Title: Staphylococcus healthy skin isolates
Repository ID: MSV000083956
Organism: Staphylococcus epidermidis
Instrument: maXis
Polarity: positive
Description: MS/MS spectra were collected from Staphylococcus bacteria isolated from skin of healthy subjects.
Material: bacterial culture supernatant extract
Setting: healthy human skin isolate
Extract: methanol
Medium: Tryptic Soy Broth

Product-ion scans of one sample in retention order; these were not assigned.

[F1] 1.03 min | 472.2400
m/z 472.2389  999; 227.1033  316; 247.1332  191; 199.1089  175; 246.1455  146; 205.0971  115; 340.1773  98; 244.1343  84; 229.1515  74; 231.1005  73; 215.1441  72; 245.1111  66; 133.0625  63; 247.0983  63; 260.1815  57; 244.1650  54; 262.1077  53; 181.0967  52; 229.1240  50; 470.2751  50; 246.0725  48; 370.7335  43; 213.0769  42; 188.0643  40; 455.1965  40; 203.0983  39; 227.0339  39; 225.1207  39; 212.1129  38; 243.1862  38; 267.0755  38; 243.1378  37; 230.1167  36; 136.0646  35; 189.1188  34; 201.0983  34.

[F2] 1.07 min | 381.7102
m/z 136.0765  999; 380.1903  739; 215.1384  530; 292.1300  357; 240.1301  325; 381.7122  312; 181.0999  263; 239.1526  251; 110.0713  240; 129.1052  232; 156.0755  231; 270.1473  200; 211.1395  179; 275.1063  145; 173.0922  117; 239.1157  116; 197.1292  106; 136.0461  104; 235.1066  104; 205.0964  94; 137.0755  93; 181.0717  93; 257.1147  93; 257.1633  92; 241.1521  90; 234.1258  82; 216.1435  80; 294.1387  75; 343.2300  71; 350.1913  70; 367.2127  69; 365.1852  68; 164.0776  67; 212.0933  62; 195.0777  61; 258.0803  59.

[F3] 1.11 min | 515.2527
m/z 302.1342  999; 515.2573  261; 303.1360  134; 513.2756  89; 186.1233  77; 244.1642  63; 110.0699  48; 205.0901  36; 155.0823  31; 244.1330  27; 304.1364  25; 215.1355  23; 285.1381  20; 284.1208  20.

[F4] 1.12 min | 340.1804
m/z 244.1296  999; 266.1233  358; 227.1035  304; 323.1434  291; 249.0961  286; 288.1099  280; 147.0743  198; 305.1381  174; 110.0704  161; 228.1044  144; 340.1791  141; 244.1007  135; 245.1364  118; 101.0703  115; 186.0843  101; 188.0626  96; 299.1728  94; 324.1447  86; 226.0982  74; 226.1238  71; 177.0841  67; 267.1351  66; 324.1742  65; 130.0502  60; 287.1367  59; 260.0860  57; 129.0968  56; 205.0977  53; 231.1439  53; 248.1169  52; 245.0874  52; 213.0908  50; 132.0554  49; 120.0785  46; 286.1500  46; 198.1269  46.

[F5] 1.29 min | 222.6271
m/z 130.0511  999; 173.1305  523; 115.0856  348; 84.0442  243; 130.0144  221; 133.0634  213; 201.1227  210; 105.0659  180; 104.0537  176; 102.0590  153; 199.1062  143; 213.1612  137; 214.1643  137; 175.0871  118; 168.0771  117; 87.0501  112; 121.0751  109; 201.0968  106; 129.0979  104; 195.1124  104; 183.1329  102; 185.1701  96; 143.1207  93; 194.9657  93; 178.0916  90; 84.0224  88; 182.0569  88; 160.0777  77; 202.1239  76; 131.0552  74; 166.1042  72; 91.0583  68; 177.0545  68; 221.0810  68; 221.1205  66; 170.0648  63.

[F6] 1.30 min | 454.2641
m/z 454.2680  999; 244.1303  784; 215.1390  647; 228.1342  311; 229.1533  268; 229.1200  201; 211.1098  200; 240.1343  109; 245.1296  103; 183.1111  80; 436.2313  72; 129.1033  65; 116.0716  56; 216.1444  53; 212.1058  42; 224.0910  41; 340.6820  40; 169.1394  37; 230.1099  35; 337.1644  35; 266.1260  34; 223.1143  31; 147.0791  31; 280.1322  30; 183.1460  28; 323.1477  28; 185.1670  27; 254.1421  26; 227.1013  25; 333.1492  25; 288.1203  24; 136.0513  24; 181.0760  24; 320.1652  24; 231.1201  24; 452.2115  24.

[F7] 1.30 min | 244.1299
m/z 244.1292  999; 134.0420  258; 120.0647  209; 147.0712  207; 209.1283  200; 226.1600  187; 225.1560  179; 181.1015  164; 217.1402  158; 171.0795  155; 229.1188  147; 148.0784  143; 239.1089  138; 198.0783  126; 218.1369  126; 183.1097  119; 86.0919  117; 173.1212  117; 129.1063  115; 230.1575  113; 169.0962  109; 209.1725  109; 144.1070  104; 209.0698  104; 227.0889  98; 156.0805  96; 212.9835  96; 240.1351  96; 179.0523  94; 184.0990  94; 142.1045  92; 104.0494  89; 169.0473  89; 225.1100  89.

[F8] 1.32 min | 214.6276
m/z 130.0512  999; 84.0440  371; 213.1218  335; 185.1291  266; 115.0838  264; 157.1301  200; 183.1512  195; 186.1209  178; 84.0824  169; 185.1059  144; 101.0601  142; 169.0281  127; 147.1151  125; 130.0250  122; 158.1423  117; 171.0862  115; 99.0068  112; 186.0723  112; 144.1310  110; 170.1420  110; 147.0564  105; 187.1394  103; 197.1407  93; 195.0759  90; 169.0947  88; 212.1227  88; 168.1201  73.

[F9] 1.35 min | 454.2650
m/z 454.2645  999; 244.1299  688; 215.1357  525; 229.1189  216; 180.0771  142; 228.1357  139; 229.1537  134; 211.1055  122; 216.1422  90; 245.1361  69; 436.2120  62; 240.1387  60; 340.1807  58; 230.1136  41; 227.1091  40; 183.1139  39; 452.1903  38; 181.1012  36; 224.1087  36; 254.1474  35; 452.2417  34; 245.1089  33; 408.2510  32; 323.1371  31; 244.1689  30; 237.1203  29; 225.1566  28; 307.1312  28; 342.1825  28; 244.0570  27; 289.1784  27; 217.1403  26; 228.1017  26; 169.1326  26; 217.1005  26; 251.0985  26.

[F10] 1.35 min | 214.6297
m/z 130.0502  999; 84.0433  360; 213.1243  247; 166.1249  236; 129.1055  180; 157.1183  174; 86.0945  169; 115.0874  154; 143.1077  142; 171.1188  136; 177.9972  134; 185.1299  131; 179.0192  129; 155.0745  127; 197.1656  122; 189.1011  113; 183.1508  109; 168.0978  91; 131.0321  89; 145.0215  82; 116.0764  80; 140.1070  80; 102.0723  40.

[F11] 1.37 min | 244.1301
m/z 244.1279  999; 129.1019  176; 86.0949  173; 147.1129  173; 120.0789  166; 130.0882  160; 183.1492  157; 199.1463  119; 183.1137  118; 226.1553  100; 226.1293  97; 131.0937  83; 174.0620  81; 104.0443  75; 128.0908  75; 181.0959  75; 217.1314  69; 230.1552  67; 227.1009  66; 199.0627  64; 236.1255  64; 131.1138  63; 148.0733  63; 100.0366  62; 102.0569  62; 189.0831  62; 209.1217  61; 147.0573  60; 211.1390  60; 127.0925  58; 176.0664  58; 198.1247  58; 201.1306  57; 228.0996  57; 195.0849  55; 181.1313  54.

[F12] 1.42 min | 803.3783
m/z 803.3754  999; 444.2431  382; 244.1267  289; 472.2407  283; 582.3212  240; 332.1453  194; 215.1398  119; 428.2520  105; 373.1602  103; 230.1159  94; 473.2224  94; 574.2874  91; 183.1464  80; 245.1365  79; 327.1385  70; 243.1155  70; 575.2855  65; 295.1310  63; 574.2323  63; 431.2259  62; 328.1616  58; 576.2875  57; 187.1133  55; 231.1183  55; 449.2129  54; 679.3317  53; 245.0777  52; 455.2332  51; 583.3312  51; 355.1479  50; 588.3327  49; 236.0966  49; 203.1088  48; 372.1516  47; 545.2507  46; 647.2692  46.

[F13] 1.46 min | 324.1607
m/z 272.1350  999; 229.1545  453; 183.1484  250; 301.1554  239; 273.1393  119; 200.1510  91; 230.1591  82; 271.1505  65; 255.1111  63; 254.1237  49; 302.1533  47; 244.1385  46; 213.0848  41; 213.1005  40; 269.1616  39; 120.0843  38; 182.0691  36; 292.1643  36; 157.1077  35; 274.1400  32; 289.1645  31; 256.1070  30; 86.0967  28; 162.0921  28; 174.1359  28; 173.1263  27; 195.0698  27; 209.0983  26; 231.1543  26; 183.1218  25; 315.1490  25; 112.0900  24; 184.1426  23; 322.1765  22; 166.1125  22; 244.1634  21.

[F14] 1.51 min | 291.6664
m/z 129.0995  999; 247.1054  783; 260.1448  698; 215.1362  603; 240.1320  449; 283.1487  436; 118.0738  426; 201.1071  416; 198.1163  364; 244.1670  328; 240.0973  314; 212.1099  305; 182.0822  301; 180.0866  298; 245.1530  298; 241.1342  295; 244.1433  285; 245.1344  279; 221.1782  259; 165.0557  246; 290.1375  220; 229.1120  216; 124.0984  213; 251.0967  210; 147.0730  203; 132.0677  200; 227.1505  193; 164.0720  190; 240.0527  190; 187.1060  187; 219.1530  187; 190.0666  180.

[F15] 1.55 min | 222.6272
m/z 130.0508  999; 173.1272  491; 201.1233  382; 84.0439  229; 185.1636  123; 199.1061  101; 174.1327  87; 115.0891  84; 86.0926  77; 166.1219  76; 102.0526  70; 214.1120  68; 213.1600  63; 101.0704  60; 181.0905  50; 116.0676  46; 221.0992  45; 199.0699  44; 213.0849  41; 131.0565  40; 130.0055  37; 130.0178  37; 165.0592  33; 86.0316  32; 128.1123  32; 115.0528  31; 201.0623  31; 117.0701  30; 174.0793  29; 136.0947  29; 176.1107  29; 175.0825  28; 185.1199  28; 209.0891  28; 99.0930  28; 132.0411  28.

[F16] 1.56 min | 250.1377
m/z 120.0813  999; 219.1476  579; 156.0774  281; 110.0693  207; 235.1211  197; 129.0990  184; 195.1504  157; 104.0520  150; 121.0853  137; 183.1502  119; 197.1300  111; 116.0747  101; 236.1252  96; 163.1244  91; 99.0608  86; 146.0601  81; 188.1169  73; 229.0832  71; 169.1257  63; 173.0284  63; 223.1630  63; 166.0644  62; 185.1076  62; 220.1544  62; 144.0821  60; 244.1605  60; 232.0715  59; 170.1369  58; 207.1325  57; 96.0806  55; 193.0994  55; 230.1485  55; 114.0961  54; 157.0853  54; 226.1535  54; 126.0013  52.

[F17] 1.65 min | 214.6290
m/z 130.0502  999; 185.1289  355; 115.0871  287; 157.1310  240; 84.0438  214; 168.1034  88; 85.0495  75; 185.1026  72; 102.0507  68; 186.1305  65; 147.0579  65; 213.1229  63; 169.1388  61; 166.1232  56; 181.1022  52; 183.1512  42; 86.0973  38; 131.0585  35; 187.1414  35; 197.1364  35; 114.0815  35; 147.0303  34; 169.0965  34; 106.0446  33; 114.1028  32; 153.0878  31; 206.1193  31; 101.0654  26; 141.1048  26; 156.1340  26; 177.1084  26; 196.0944  25; 132.0526  25; 211.1445  24; 197.0407  23.

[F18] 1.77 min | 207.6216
m/z 130.0489  999; 84.0435  348; 143.1189  243; 115.0825  150; 102.0561  136; 171.1150  128; 147.0740  123; 85.0242  111; 173.1158  99; 131.0517  94; 85.0467  89; 148.0809  88; 154.0895  84; 149.1090  82; 129.1033  80; 189.0727  79; 160.0448  75; 125.0733  71; 116.0933  68; 129.0665  67; 147.1176  66; 161.1142  66; 206.0949  63; 190.0778  62; 164.0801  55; 130.0106  54; 183.1494  49; 144.1187  47; 189.0587  44; 197.1335  35; 194.1107  30; 176.1088  28; 186.0844  28.

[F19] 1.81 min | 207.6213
m/z 115.0841  999; 143.1194  758; 130.0532  681; 178.0616  370; 102.0524  306; 189.0394  294; 172.0947  282; 206.0927  259; 164.1026  241; 171.1096  241; 147.0650  229; 191.1205  200; 191.0766  188; 84.0295  100; 84.0449  82.

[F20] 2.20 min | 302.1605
m/z 185.1288  999; 302.1604  641; 197.1249  629; 244.1645  423; 229.1594  366; 157.1310  346; 227.1082  285; 283.1132  268; 130.0386  204; 86.0964  181; 228.1105  176; 242.1508  166; 157.1089  164; 244.1221  164; 212.0970  154; 101.1114  145; 300.1511  145; 246.1310  142; 255.1024  142; 246.1803  138; 144.1094  133; 171.0726  133; 226.1522  131; 186.1342  130; 84.0408  128; 253.1295  128; 181.1312  124; 239.1740  123; 296.2003  123; 148.0585  121; 167.1195  121; 229.0952  121; 215.1372  119; 245.1281  119; 214.0703  118; 253.1603  118.

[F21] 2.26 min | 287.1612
m/z 116.0714  999; 214.1301  478; 186.1358  113; 169.1069  111; 112.0871  84; 120.0819  80; 197.1018  75; 117.0740  68; 215.1267  36; 155.0821  35; 249.1304  34; 127.0907  31; 217.1273  25; 121.0818  23; 140.0843  22; 142.0974  22.

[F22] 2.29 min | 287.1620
m/z 116.0706  999; 214.1308  304; 117.0742  153; 197.0980  107; 110.0718  107; 129.1054  98; 120.0814  95; 186.1371  91; 169.1092  78; 228.1279  73; 217.1334  72; 213.1585  65; 185.1620  59; 175.1203  56; 245.1209  56; 156.0802  37; 228.1009  35; 227.1383  34; 130.0524  34; 106.0516  33; 231.1489  33; 215.1387  32; 140.0828  31; 184.1292  31; 174.1122  28; 235.1171  28; 107.0443  25; 127.0795  24; 112.0823  24; 191.1188  24; 262.1913  23; 217.0868  23; 86.0987  22; 240.1387  22; 182.0685  21; 243.2967  21.

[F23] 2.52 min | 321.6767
m/z 143.1163  999; 226.1167  752; 118.0881  741; 86.0992  631; 212.1039  537; 195.0764  521; 183.1489  483; 211.1395  467; 106.0497  459; 198.1255  392; 157.1301  309; 102.0573  282; 201.1306  279; 185.0798  258; 171.1118  242; 269.1192  231; 297.1983  231; 230.1307  226; 261.0954  226; 100.0758  220; 280.1630  218; 240.0876  215; 130.0541  204; 196.0476  199; 230.1007  199; 256.1463  199; 307.1767  199; 115.0844  196; 145.0422  196; 296.1931  196; 103.0195  191; 178.0867  185; 182.1013  185; 270.1745  185; 291.1502  185; 234.1207  183.

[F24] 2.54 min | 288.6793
m/z 116.0707  999; 251.1497  474; 110.0716  462; 223.1553  298; 178.1342  104; 252.1538  92; 117.0732  52; 86.0961  50; 111.0769  31; 217.1509  28; 138.0674  20.

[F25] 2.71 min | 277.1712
m/z 212.1000  999; 211.1448  396; 167.0794  380; 229.1461  321; 258.1295  290; 132.1034  274; 240.0852  239; 86.0986  227; 236.1377  215; 235.1139  212; 196.0776  204; 183.1392  200; 197.1211  180; 275.1489  172; 184.1058  168; 263.0965  149; 183.1129  145; 195.0840  137; 168.2085  125; 232.1358  118; 275.2129  110.

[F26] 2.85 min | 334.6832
m/z 201.1239  999; 229.1533  450; 212.1024  377; 229.1188  296; 202.1234  125; 309.1475  122; 213.1046  115; 184.1119  111; 167.0817  100; 326.1731  63; 195.0758  62; 230.1525  61; 156.1010  60; 132.1056  54; 183.1114  50; 308.1448  50; 230.1168  49; 185.1131  47; 174.1299  40; 317.1441  39; 183.1427  39; 239.1358  39; 197.1037  36; 213.0829  36; 213.1595  32; 116.0731  30; 125.0721  29; 86.1009  28; 292.1340  25; 110.0644  24; 115.0850  24; 302.6752  24; 104.0517  22; 266.1478  22; 325.1892  22; 96.0763  21.

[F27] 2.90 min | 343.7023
m/z 229.1527  999; 116.0708  408; 230.1098  212; 230.1618  195; 214.1281  153; 215.1353  147; 142.1220  137; 217.1226  115; 213.0846  110; 225.1020  95; 231.1568  95; 211.1372  91; 86.0991  91; 253.0797  82; 164.0812  70; 183.1490  69; 232.1191  66; 112.0901  59; 214.0923  59; 186.1336  56; 235.0596  56; 169.0653  55; 244.1178  54; 170.1075  52; 133.0622  52; 200.1420  52; 227.1565  52; 197.0797  51; 209.0978  49; 311.1756  49; 235.0902  48; 118.0887  47; 243.1322  46; 342.1736  46; 294.1420  45; 314.1485  43.

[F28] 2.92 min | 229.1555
m/z 229.1566  999; 181.0970  365; 169.0854  154; 182.0968  143; 156.1046  132; 116.0702  102; 205.0774  82.

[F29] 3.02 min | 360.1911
m/z 360.1955  999; 358.2273  356; 116.0728  313; 263.1385  264; 264.1358  178; 342.1801  131; 171.0621  125; 213.1661  122; 177.1030  107; 291.1338  107; 199.1776  98; 358.2797  98; 199.1037  96; 288.1234  96; 230.1409  95; 133.0365  92; 148.0659  89; 219.1401  89; 157.1264  88; 229.1234  88; 269.1089  88; 189.1199  85; 235.1541  85; 120.0865  82; 215.1327  80; 197.1301  79; 291.1750  79; 343.1874  79; 217.0851  76; 194.0248  74; 246.2027  74; 86.0936  73; 228.1394  71; 313.1624  71; 326.1777  70; 242.0858  68.

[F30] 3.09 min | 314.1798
m/z 245.1289  999; 217.1313  749; 229.1543  416; 86.0972  223; 246.1319  221; 155.0739  146; 116.0602  138; 302.1537  138; 230.1539  136; 245.0888  128; 120.0771  125; 245.0535  118; 263.1407  115; 314.1806  108; 252.1522  96; 194.1189  93; 211.1483  86; 255.0609  86; 166.0761  85; 126.0572  84; 301.1742  76; 167.0867  71; 272.1648  71; 117.0510  70; 244.1333  70; 284.0976  70; 127.0887  68; 223.1513  68; 240.0582  68; 266.1525  68; 218.1416  66; 247.1317  63; 216.1299  62; 256.1275  62; 286.1627  61; 199.1443  60.

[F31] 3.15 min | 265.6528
m/z 155.0818  999; 217.1343  509; 127.0870  506; 229.1555  458; 132.1023  340; 86.0976  264; 186.1131  264; 120.0723  245; 86.0805  223; 200.0963  207; 115.0898  200; 233.1074  185; 150.0887  181; 256.1422  181; 121.0821  156; 155.0438  156; 205.0879  156; 127.0701  150; 261.1267  143; 167.1284  140; 100.0783  130; 87.0995  127; 220.1358  127; 151.0817  118; 252.0951  118; 256.1255  89; 180.0712  64; 183.1557  48.

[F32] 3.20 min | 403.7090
m/z 245.1128  999; 219.1512  394; 247.1429  206; 318.1799  161; 246.1177  161; 116.0695  141; 148.0633  123; 120.0799  109; 129.1047  92; 316.1646  91; 169.1030  65; 319.1769  59; 321.1935  59; 300.1768  57; 217.1304  55; 226.1251  54; 230.1670  54; 190.0909  52; 220.1420  51; 251.1357  51; 248.1533  50; 288.1680  49; 134.0742  48; 181.1020  48; 244.1654  48; 172.1453  47; 189.1133  47; 197.0884  45; 152.0701  44; 170.1063  44; 186.1196  43; 392.1941  43; 140.0633  43; 233.1381  43; 249.0982  43; 273.1170  42.

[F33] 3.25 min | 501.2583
m/z 116.0721  999; 215.1389  820; 230.1125  460; 173.1287  431; 229.1524  347; 231.1001  230; 226.1175  193; 183.1472  189; 133.0596  166; 233.1278  135; 166.0884  131; 201.1190  125; 136.0761  121; 340.1632  118; 453.2404  107; 337.2263  105; 326.2074  105; 185.0588  104; 217.1372  101; 216.1384  99; 359.1100  96; 454.2508  90; 120.0845  86; 280.1400  84; 376.1870  82; 270.1721  79; 377.1932  78; 311.1256  76; 235.1332  73; 331.1594  72; 279.1402  70; 227.1160  69; 245.1201  69; 214.1184  67; 117.0702  64; 312.1691  63.

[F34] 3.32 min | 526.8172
m/z 229.1544  999; 284.1975  818; 185.1295  721; 397.2805  683; 245.1852  489; 116.0725  290; 185.1637  252; 285.1992  239; 157.1342  224; 344.2592  218; 526.8103  209; 213.1605  172; 230.1568  169; 302.1466  148; 183.1503  146; 398.2837  134; 284.1250  133; 183.1281  113; 147.0699  103; 510.3610  102; 169.1364  95; 182.0509  92; 263.0659  86; 312.2059  79; 171.1133  78; 211.1407  78; 171.0817  76; 272.1657  74; 186.1740  72; 369.2851  70; 246.1948  70; 120.0815  67; 524.2760  66; 245.1187  65; 199.1431  64; 357.2061  64.

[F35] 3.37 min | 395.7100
m/z 229.1544  999; 261.1242  606; 245.1277  450; 120.0802  346; 217.1352  268; 246.1273  222; 197.1294  219; 218.1351  193; 230.1584  182; 383.2317  178; 118.0884  149; 136.0751  139; 318.1486  127; 233.1292  124; 286.1680  116; 348.2047  112; 350.2259  107; 91.0577  106; 116.0737  103; 237.1341  101; 183.1482  91; 295.1763  91; 169.1337  89; 252.1438  86; 350.1859  84; 334.1452  82; 372.2037  81; 290.1548  79; 86.0931  77; 223.1717  77; 201.0616  76; 302.1543  76; 132.1073  75; 263.1049  74; 170.1345  73; 319.1544  71.

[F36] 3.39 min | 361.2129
m/z 202.1238  999; 361.2166  501; 229.1572  317; 250.1048  197; 116.0742  187; 203.1270  176; 200.1410  172; 230.1499  148; 247.1037  141; 132.0989  130; 326.2065  123; 129.0480  114; 359.2068  106; 244.1688  104; 188.1278  103; 169.0499  101; 217.0794  99; 143.1119  97; 168.0836  94; 240.1463  92; 216.0068  90; 227.1101  90; 177.1134  82; 285.1439  82; 219.1340  80; 135.0470  76; 291.0996  73; 133.0678  70; 261.1350  70; 326.1537  70; 162.1030  69; 187.1390  69; 191.0665  69; 204.0931  69; 197.1185  68; 185.0521  66.

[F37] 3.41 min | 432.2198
m/z 120.0816  999; 223.1065  290; 227.0991  139; 229.1559  131; 116.0731  112; 326.1752  79; 169.0977  79; 199.1069  78; 76.0403  59; 224.1145  56; 245.1287  49; 217.1306  48; 121.0833  47; 300.1802  47; 316.1632  46; 397.2039  43; 183.1517  42; 244.1255  41; 141.1004  39; 185.1646  38; 298.1503  38; 374.1725  37; 86.0958  35; 272.1765  35; 213.1254  34; 215.1420  28; 225.1205  27; 226.1135  27; 245.1106  27; 183.1189  26; 255.1615  24; 263.1403  24; 193.1166  24; 103.0461  23; 230.1587  23; 273.1264  23.

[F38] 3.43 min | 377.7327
m/z 229.1534  999; 290.1458  441; 230.1598  332; 282.1938  319; 116.0703  309; 197.1015  220; 263.1369  216; 296.1975  204; 197.1257  167; 183.1515  154; 237.1743  137; 297.1989  135; 180.0749  120; 265.1664  111; 318.1399  110; 223.1434  108; 360.1877  98; 169.1351  96; 294.1500  96; 225.1617  92; 294.1931  90; 184.1061  88; 118.0816  84; 197.0711  83; 171.1200  79; 237.1058  79; 247.1258  76; 159.0861  71; 218.1346  71; 223.1084  71; 376.1490  71; 266.1890  67; 208.1438  66; 361.1968  66; 182.1136  64; 283.1935  64.

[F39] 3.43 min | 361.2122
m/z 202.1213  999; 361.2107  558; 229.1541  160; 203.1237  92; 250.1277  73; 199.1420  53; 233.1029  53; 203.0717  35; 133.0713  34; 180.1001  32; 297.2140  32; 255.1827  32; 96.0815  30; 144.0662  30; 253.1304  29; 296.1596  29; 298.0710  29; 203.0343  28; 298.1549  28; 285.1642  27; 213.0881  27; 337.1973  26; 201.0921  25; 235.1409  25; 240.1708  25; 291.0997  25; 328.1283  25; 104.0548  24; 201.1203  24; 315.2254  24; 209.1068  24; 230.1267  24; 326.2077  24; 315.1764  23; 132.1110  22; 263.1230  22.

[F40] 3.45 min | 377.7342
m/z 229.1564  999; 230.1592  216; 116.0677  214; 290.1375  191; 282.1941  181; 195.1479  135; 237.1693  123; 296.1935  107; 225.1746  105; 265.1737  102; 263.1474  102; 120.0787  95; 376.1682  94; 240.1709  90; 223.1552  81; 217.1360  80; 377.7356  64; 183.1518  62; 291.1499  59; 233.0900  57; 376.1369  57; 361.2034  52; 178.0029  50; 254.1798  50; 259.0946  50; 227.1220  49; 342.2284  49; 165.1026  48; 333.0660  46; 340.1339  45; 143.1102  44; 197.0935  44; 138.1347  43; 164.0842  43; 173.0950  43; 198.1040  43.
